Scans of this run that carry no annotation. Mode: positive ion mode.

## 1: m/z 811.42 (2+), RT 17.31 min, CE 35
{665.80, 13}, {666.51, 14}, {680.06, 73}, {680.93, 10}, {722.41, 11}, {723.07, 12}, {727.69, 5}, {736.56, 100}, {737.42, 15}, {788.07, 19}, {793.13, 7}, {794.01, 5}, {994.39, 5}, {1065.42, 10}, {1066.39, 6}, {1164.49, 21}, {1165.50, 14}, {1166.52, 5}, {1221.45, 11}, {1222.42, 9}

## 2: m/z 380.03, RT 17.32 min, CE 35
{310.15, 8}, {311.15, 28}, {311.95, 100}

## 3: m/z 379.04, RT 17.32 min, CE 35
{310.00, 100}, {310.97, 80}

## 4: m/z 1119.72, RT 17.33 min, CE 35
{658.32, 28}, {781.07, 58}, {957.14, 38}, {987.48, 20}, {1001.07, 100}

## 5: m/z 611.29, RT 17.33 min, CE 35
{195.13, 16}, {196.12, 9}, {236.21, 8}, {237.20, 4}, {365.23, 7}, {366.24, 15}, {368.23, 5}, {369.26, 10}, {397.23, 42}, {398.23, 100}, {399.21, 15}, {436.24, 6}, {437.17, 11}, {448.20, 40}, {449.20, 100}, {450.22, 17}, {578.17, 34}, {579.26, 7}

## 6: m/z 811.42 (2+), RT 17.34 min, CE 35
{666.16, 31}, {666.94, 5}, {680.11, 89}, {680.94, 26}, {722.73, 24}, {723.58, 6}, {727.57, 8}, {728.42, 5}, {736.26, 52}, {736.97, 100}, {737.96, 5}, {788.19, 19}, {788.96, 7}, {793.21, 10}, {793.87, 4}, {994.31, 4}, {1065.36, 8}, {1066.48, 10}, {1164.42, 20}, {1165.43, 19}, {1166.42, 8}, {1221.45, 15}, {1222.49, 14}

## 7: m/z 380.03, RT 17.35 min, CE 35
{310.00, 9}, {311.18, 42}, {312.00, 100}

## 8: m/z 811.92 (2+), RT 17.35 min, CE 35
{666.19, 30}, {667.00, 14}, {680.17, 74}, {680.97, 47}, {722.69, 16}, {723.47, 13}, {727.64, 6}, {728.48, 8}, {736.73, 100}, {737.46, 77}, {780.33, 4}, {788.00, 4}, {788.63, 23}, {789.34, 5}, {793.62, 9}, {794.30, 8}, {994.45, 5}, {995.44, 7}, {1065.36, 8}, {1066.40, 12}, {1067.41, 6}, {1164.54, 15}, {1165.49, 24}, {1166.45, 16}, {1221.55, 6}, {1222.53, 16}, {1223.50, 9}

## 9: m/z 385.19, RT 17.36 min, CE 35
{137.21, 8}, {145.16, 6}, {183.18, 9}, {205.17, 9}, {223.17, 100}, {289.01, 11}, {331.16, 5}, {349.12, 22}, {367.14, 24}

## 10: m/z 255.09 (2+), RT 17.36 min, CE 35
{179.08, 11}, {202.11, 100}, {223.66, 4}, {246.57, 12}, {308.09, 82}

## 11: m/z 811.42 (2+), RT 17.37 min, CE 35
{665.79, 12}, {666.56, 13}, {680.04, 65}, {680.90, 13}, {722.58, 18}, {727.68, 6}, {736.56, 100}, {737.43, 14}, {787.77, 9}, {788.56, 11}, {793.09, 8}, {994.33, 4}, {1065.34, 9}, {1066.34, 6}, {1164.41, 21}, {1165.40, 12}, {1166.46, 5}, {1221.49, 10}, {1222.49, 9}

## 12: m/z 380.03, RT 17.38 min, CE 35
{309.93, 6}, {311.15, 34}, {311.94, 100}

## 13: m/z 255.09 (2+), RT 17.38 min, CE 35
{179.12, 11}, {202.21, 100}, {246.57, 11}, {308.07, 79}

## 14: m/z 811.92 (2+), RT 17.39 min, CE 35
{666.22, 21}, {667.06, 8}, {679.91, 24}, {680.52, 60}, {681.37, 9}, {722.37, 4}, {723.05, 20}, {728.11, 9}, {736.79, 100}, {737.49, 42}, {788.49, 21}, {794.00, 8}, {995.40, 5}, {1065.41, 5}, {1066.35, 10}, {1164.45, 10}, {1165.45, 23}, {1166.50, 10}, {1221.61, 5}, {1222.51, 10}, {1223.50, 6}

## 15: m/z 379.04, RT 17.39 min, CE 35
{309.98, 93}, {310.97, 100}

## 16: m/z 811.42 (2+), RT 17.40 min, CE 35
{308.29, 4}, {665.75, 18}, {666.50, 20}, {680.00, 96}, {680.98, 24}, {722.59, 28}, {723.46, 6}, {728.15, 9}, {736.28, 75}, {736.91, 100}, {780.07, 4}, {787.83, 18}, {788.63, 17}, {793.10, 14}, {794.05, 6}, {994.35, 8}, {995.43, 5}, {1065.42, 12}, {1066.44, 9}, {1164.48, 29}, {1165.47, 22}, {1166.53, 8}, {1221.39, 14}, {1222.39, 12}, {1223.49, 5}

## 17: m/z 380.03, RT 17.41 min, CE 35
{310.16, 13}, {311.20, 45}, {311.99, 100}

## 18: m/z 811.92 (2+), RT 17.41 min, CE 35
{666.22, 16}, {667.00, 8}, {680.26, 48}, {681.02, 24}, {722.82, 13}, {723.52, 7}, {728.45, 5}, {736.94, 100}, {737.92, 8}, {788.23, 11}, {788.99, 8}, {793.61, 7}, {1066.44, 7}, {1164.68, 10}, {1165.51, 17}, {1166.49, 7}, {1221.50, 5}, {1222.49, 10}, {1223.50, 5}

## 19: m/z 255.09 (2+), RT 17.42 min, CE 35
{130.13, 5}, {179.07, 12}, {202.17, 100}, {223.72, 5}, {246.63, 16}, {308.12, 78}

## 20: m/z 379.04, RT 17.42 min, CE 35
{309.99, 45}, {310.95, 100}

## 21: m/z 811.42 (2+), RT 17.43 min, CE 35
{666.05, 22}, {666.84, 5}, {679.81, 32}, {680.50, 44}, {722.65, 16}, {728.03, 8}, {736.58, 100}, {737.45, 17}, {788.09, 14}, {793.16, 6}, {793.97, 4}, {994.38, 4}, {1065.38, 8}, {1066.35, 7}, {1164.47, 21}, {1165.50, 15}, {1221.45, 10}, {1222.49, 9}

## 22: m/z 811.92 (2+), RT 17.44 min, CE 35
{666.38, 28}, {680.18, 67}, {680.98, 33}, {722.72, 12}, {723.33, 13}, {728.40, 7}, {736.73, 100}, {737.44, 46}, {788.56, 22}, {793.13, 6}, {794.06, 10}, {995.38, 5}, {1065.42, 5}, {1066.39, 10}, {1067.42, 5}, {1164.46, 11}, {1165.48, 19}, {1166.47, 11}, {1221.47, 5}, {1222.45, 12}, {1223.47, 8}

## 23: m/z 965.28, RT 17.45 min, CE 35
{304.13, 4}, {332.11, 6}, {347.16, 100}, {508.97, 35}, {625.15, 20}, {635.23, 7}, {640.56, 9}, {670.94, 31}, {712.01, 8}, {766.18, 6}, {802.62, 6}, {919.24, 16}, {930.64, 12}, {931.39, 6}, {947.73, 7}

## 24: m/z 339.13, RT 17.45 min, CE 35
{135.12, 5}, {139.24, 11}, {149.11, 5}, {151.42, 6}, {163.16, 4}, {168.36, 4}, {171.32, 4}, {173.32, 4}, {177.14, 26}, {178.97, 7}, {191.13, 4}, {210.62, 5}, {221.24, 13}, {226.20, 7}, {240.15, 6}, {242.27, 4}, {247.34, 6}, {254.31, 8}, {263.82, 6}, {275.29, 5}, {294.28, 6}, {303.27, 66}, {304.41, 21}, {307.89, 5}, {320.30, 13}, {321.17, 100}, {322.32, 23}, {323.62, 7}, {330.00, 18}

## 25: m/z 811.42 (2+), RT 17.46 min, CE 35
{666.12, 25}, {666.99, 7}, {679.70, 23}, {680.42, 57}, {722.69, 20}, {723.51, 6}, {727.73, 4}, {736.66, 100}, {737.58, 24}, {787.81, 4}, {788.48, 14}, {793.42, 5}, {794.15, 4}, {994.36, 5}, {995.40, 6}, {1065.42, 7}, {1066.38, 8}, {1164.42, 15}, {1165.45, 18}, {1166.47, 5}, {1221.53, 8}, {1222.45, 9}

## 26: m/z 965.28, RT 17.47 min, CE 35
{331.25, 6}, {332.12, 17}, {347.11, 100}, {508.95, 45}, {570.45, 20}, {625.13, 6}, {626.23, 5}, {670.90, 35}, {802.90, 6}, {832.96, 18}

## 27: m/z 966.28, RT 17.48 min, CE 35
{281.03, 27}, {332.87, 47}, {347.25, 45}, {348.10, 29}, {568.13, 24}, {672.06, 41}, {729.91, 20}, {745.22, 43}, {786.35, 40}, {848.08, 19}, {883.26, 78}, {891.22, 24}, {901.83, 100}, {921.25, 22}, {924.56, 26}

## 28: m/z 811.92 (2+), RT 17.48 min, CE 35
{666.17, 16}, {666.85, 8}, {680.45, 70}, {681.41, 6}, {722.82, 12}, {723.61, 8}, {728.10, 6}, {736.93, 100}, {737.88, 8}, {788.27, 9}, {789.10, 9}, {793.65, 8}, {794.49, 4}, {1066.40, 7}, {1164.47, 7}, {1165.47, 18}, {1166.50, 9}, {1222.44, 9}, {1223.49, 6}

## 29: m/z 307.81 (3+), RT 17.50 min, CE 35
{298.59, 6}, {411.81, 100}, {425.77, 11}

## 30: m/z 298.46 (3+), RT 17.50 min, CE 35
{273.26, 7}, {282.62, 12}, {289.18, 12}, {347.22, 8}, {411.81, 100}, {425.65, 16}, {426.30, 5}

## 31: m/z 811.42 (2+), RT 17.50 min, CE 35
{666.03, 22}, {680.05, 64}, {680.99, 11}, {722.56, 14}, {727.80, 7}, {736.56, 100}, {737.54, 13}, {788.08, 16}, {793.35, 5}, {794.01, 5}, {1065.45, 8}, {1066.47, 5}, {1164.50, 18}, {1165.45, 12}, {1166.53, 4}, {1221.46, 9}, {1222.43, 7}

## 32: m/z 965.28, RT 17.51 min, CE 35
{273.36, 14}, {331.25, 15}, {332.04, 21}, {347.19, 72}, {398.39, 12}, {417.26, 7}, {505.51, 13}, {509.34, 14}, {640.97, 26}, {671.11, 100}, {742.38, 10}, {789.23, 11}, {793.69, 55}, {801.82, 47}, {888.76, 24}, {920.88, 70}, {923.53, 13}, {947.15, 14}

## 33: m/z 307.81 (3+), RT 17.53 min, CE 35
{298.69, 5}, {411.86, 100}, {425.62, 8}

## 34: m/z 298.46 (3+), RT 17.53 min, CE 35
{273.24, 6}, {282.59, 13}, {289.21, 13}, {347.29, 9}, {411.80, 100}, {425.66, 21}, {426.29, 6}

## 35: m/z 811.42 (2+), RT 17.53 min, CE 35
{666.13, 34}, {666.87, 7}, {671.69, 6}, {680.15, 99}, {680.98, 14}, {722.30, 8}, {722.96, 22}, {727.98, 9}, {736.22, 46}, {736.87, 100}, {737.51, 24}, {787.87, 11}, {788.66, 18}, {792.81, 4}, {793.56, 12}, {994.32, 6}, {1065.34, 13}, {1066.33, 11}, {1164.43, 16}, {1165.41, 26}, {1166.45, 7}, {1221.48, 12}, {1222.60, 15}, {1223.51, 4}

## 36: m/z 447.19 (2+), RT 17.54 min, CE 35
{410.40, 33}, {411.45, 42}, {415.89, 9}, {424.35, 77}, {433.38, 100}, {438.13, 6}, {438.90, 10}

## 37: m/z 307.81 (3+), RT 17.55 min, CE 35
{298.61, 8}, {397.74, 5}, {411.67, 100}, {412.32, 38}, {425.83, 13}

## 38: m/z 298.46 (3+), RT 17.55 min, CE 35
{273.23, 9}, {282.63, 22}, {289.25, 17}, {347.30, 10}, {387.80, 5}, {411.65, 100}, {412.31, 25}, {425.68, 20}, {426.29, 6}

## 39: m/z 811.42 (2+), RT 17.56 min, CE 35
{665.79, 8}, {666.44, 22}, {680.10, 75}, {680.92, 17}, {722.71, 17}, {723.64, 5}, {728.44, 5}, {736.66, 100}, {737.45, 19}, {788.18, 16}, {793.40, 9}, {994.29, 5}, {995.27, 5}, {1065.33, 6}, {1066.43, 9}, {1164.42, 12}, {1165.44, 19}, {1166.63, 5}, {1221.48, 9}, {1222.41, 13}

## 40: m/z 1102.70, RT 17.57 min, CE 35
{339.19, 5}, {391.18, 6}, {485.29, 18}, {486.27, 22}, {487.23, 6}, {514.40, 8}, {607.24, 10}, {608.19, 13}, {633.25, 4}, {647.20, 16}, {648.22, 31}, {665.15, 65}, {666.25, 100}, {892.28, 9}, {893.30, 9}, {971.16, 6}, {989.03, 6}, {1044.27, 30}, {1084.08, 4}, {1084.69, 31}

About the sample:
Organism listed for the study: Spinacia oleracea
MS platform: LTQ-FT (Thermo Fisher Scientific)
This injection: tissue: leaf; cultivar: Wasesaradaakari; organism: Spinacia oleracea; treatment: UV cut film
